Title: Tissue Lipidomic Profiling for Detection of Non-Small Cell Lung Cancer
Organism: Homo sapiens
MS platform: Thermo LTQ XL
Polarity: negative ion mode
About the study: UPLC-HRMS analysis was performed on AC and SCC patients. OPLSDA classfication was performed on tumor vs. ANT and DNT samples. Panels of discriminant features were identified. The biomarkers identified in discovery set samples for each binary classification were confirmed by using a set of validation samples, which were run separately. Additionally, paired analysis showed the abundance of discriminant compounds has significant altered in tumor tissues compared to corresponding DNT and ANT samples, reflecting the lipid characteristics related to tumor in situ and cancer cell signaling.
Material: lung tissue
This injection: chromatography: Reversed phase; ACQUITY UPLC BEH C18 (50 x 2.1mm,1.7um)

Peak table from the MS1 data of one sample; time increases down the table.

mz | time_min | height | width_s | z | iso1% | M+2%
227.057 | 13.72 | 4.8e4 | 7 | - | - | -
307.067 | 13.72 | 4.5e4 | 20 | - | - | -
806.607 | 13.74 | 3.3e5 | 21 | 1 | 50 | -
898.693 | 13.74 | 2.1e5 | 14 | 1 | 64 | -
299.919 | 13.74 | 1.1e5 | 24 | - | - | -
731.580 | 13.74 | 1.0e5 | 6 | - | - | -
1098.709 | 13.74 | 8.8e4 | 7 | 1 | 57 | -
289.073 | 13.74 | 6.9e4 | 21 | - | - | -
685.545 | 13.74 | 6.5e4 | 6 | - | - | -
100.932 | 13.74 | 5.9e4 | 9 | - | - | -
180.056 | 13.74 | 5.6e4 | 8 | - | - | -
210.078 | 13.74 | 4.5e4 | 16 | - | - | -
198.078 | 13.74 | 4.4e4 | 7 | - | - | -
146.960 | 13.74 | 4.2e4 | 9 | - | - | -
782.608 | 13.76 | 4.2e5 | 12 | 1 | 47 | -
531.174 | 13.76 | 3.7e5 | 15 | 1 | 25 | -
180.859 | 13.76 | 6.5e4 | 5 | - | - | -
415.110 | 13.76 | 5.6e4 | 9 | - | - | -
210.030 | 13.76 | 5.0e4 | 8 | - | - | -
469.021 | 13.77 | 4.6e5 | 8 | 1 | 17 | -
456.106 | 13.77 | 3.8e5 | 17 | 1 | 23 | -
676.626 | 13.77 | 2.5e5 | 9 | 1 | 45 | -
244.067 | 13.77 | 1.8e5 | 24 | - | - | -
910.663 | 13.77 | 1.4e5 | 5 | - | - | -
856.665 | 13.77 | 1.1e5 | 12 | - | - | -
530.178 | 13.77 | 9.5e4 | 17 | - | - | -
308.984 | 13.77 | 9.5e4 | 28 | - | - | -
795.567 | 13.77 | 8.4e4 | 32 | - | - | -
143.070 | 13.77 | 5.5e4 | 17 | - | - | -
808.625 | 13.79 | 2.8e5 | 12 | 1 | 49 | -
874.703 | 13.79 | 2.0e5 | 7 | - | - | -
796.629 | 13.79 | 1.1e5 | 21 | - | - | -
858.626 | 13.81 | 2.0e5 | 12 | - | - | -
131.035 | 13.81 | 1.5e5 | 34 | - | - | -
181.079 | 13.81 | 1.1e5 | 49 | - | - | -
914.684 | 13.81 | 9.5e4 | 12 | - | - | -
110.023 | 13.81 | 5.5e4 | 24 | - | - | -
224.057 | 13.81 | 5.1e4 | 14 | - | - | -
148.014 | 13.81 | 4.3e4 | 12 | - | - | -
888.671 | 13.83 | 1.2e5 | 10 | - | - | -
734.630 | 13.83 | 8.7e4 | 7 | - | - | -
133.013 | 13.83 | 8.6e4 | 44 | - | - | -
200.046 | 13.83 | 7.6e4 | 22 | - | - | -
117.018 | 13.83 | 7.2e4 | 30 | - | - | -
834.640 | 13.83 | 6.5e4 | 12 | - | - | -
123.055 | 13.83 | 6.3e4 | 15 | - | - | -
1018.743 | 13.85 | 5.7e5 | 7 | 1 | 48 | 17
855.662 | 13.85 | 1.8e5 | 9 | - | - | -
776.634 | 13.85 | 1.5e5 | 21 | - | - | -
650.610 | 13.85 | 1.5e5 | 10 | - | - | -
1041.771 | 13.85 | 1.3e5 | 9 | - | - | -
651.614 | 13.85 | 1.2e5 | 9 | - | - | -
724.646 | 13.85 | 7.8e4 | 7 | - | - | -
730.645 | 13.85 | 7.1e4 | 27 | - | - | -
173.156 | 13.87 | 2.0e5 | 9 | - | - | -
989.650 | 13.87 | 1.9e5 | 10 | 1 | 50 | -
943.655 | 13.87 | 1.3e5 | 12 | 1 | 65 | -
214.925 | 13.87 | 1.1e5 | 8 | - | - | -
689.621 | 13.87 | 1.1e5 | 7 | - | - | -
173.407 | 13.87 | 9.8e4 | 8 | - | - | -
722.629 | 13.87 | 9.6e4 | 6 | - | - | -
109.998 | 13.87 | 9.4e4 | 12 | - | - | -
235.062 | 13.87 | 9.4e4 | 55 | - | - | -
700.909 | 13.87 | 8.9e4 | 46 | - | - | -
134.864 | 13.87 | 8.7e4 | 15 | - | - | -
648.915 | 13.87 | 7.9e4 | 49 | - | - | -
720.615 | 13.87 | 7.1e4 | 12 | - | - | -
215.175 | 13.87 | 6.9e4 | 5 | - | - | -
255.072 | 13.87 | 5.3e4 | 20 | - | - | -
836.681 | 13.89 | 3.8e5 | 9 | 1 | 46 | -
621.602 | 13.89 | 3.3e5 | 5 | - | - | -
705.616 | 13.89 | 2.9e5 | 9 | - | - | -
942.703 | 13.89 | 2.1e5 | 13 | 1 | 39 | -
995.668 | 13.89 | 1.5e5 | 13 | - | - | -
663.569 | 13.89 | 1.3e5 | 24 | - | - | -
904.724 | 13.89 | 1.0e5 | 9 | - | - | -
301.085 | 13.89 | 8.1e4 | 26 | - | - | -
953.695 | 13.89 | 7.7e4 | 13 | - | - | -
165.040 | 13.89 | 6.8e4 | 22 | - | - | -
233.154 | 13.89 | 6.5e4 | 293 | - | - | -
126.018 | 13.89 | 6.4e4 | 13 | - | - | -
654.604 | 13.89 | 5.8e4 | 8 | - | - | -
170.046 | 13.89 | 5.6e4 | 24 | - | - | -
190.153 | 13.89 | 5.1e4 | 9 | - | - | -
210.041 | 13.89 | 4.3e4 | 10 | - | - | -
786.624 | 13.91 | 4.6e5 | 12 | 1 | 56 | -
876.681 | 13.91 | 4.3e5 | 10 | 1 | 46 | -
872.684 | 13.91 | 2.7e5 | 12 | 1 | 39 | -
708.611 | 13.91 | 1.6e5 | 12 | - | - | -
811.666 | 13.91 | 9.7e4 | 5 | - | - | -
712.618 | 13.91 | 9.4e4 | 10 | - | - | -
721.613 | 13.91 | 7.4e4 | 27 | - | - | -
343.125 | 13.91 | 6.7e4 | 34 | - | - | -
166.652 | 13.91 | 6.3e4 | 6 | - | - | -
201.077 | 13.91 | 5.6e4 | 8 | - | - | -
620.598 | 13.93 | 4.4e5 | 8 | - | - | -
735.626 | 13.93 | 1.1e5 | 13 | - | - | -
748.511 | 13.95 | 3.0e5 | 20 | 1 | 38 | -
903.718 | 13.95 | 1.3e5 | 19 | - | - | -
698.630 | 13.95 | 1.2e5 | 15 | - | - | -
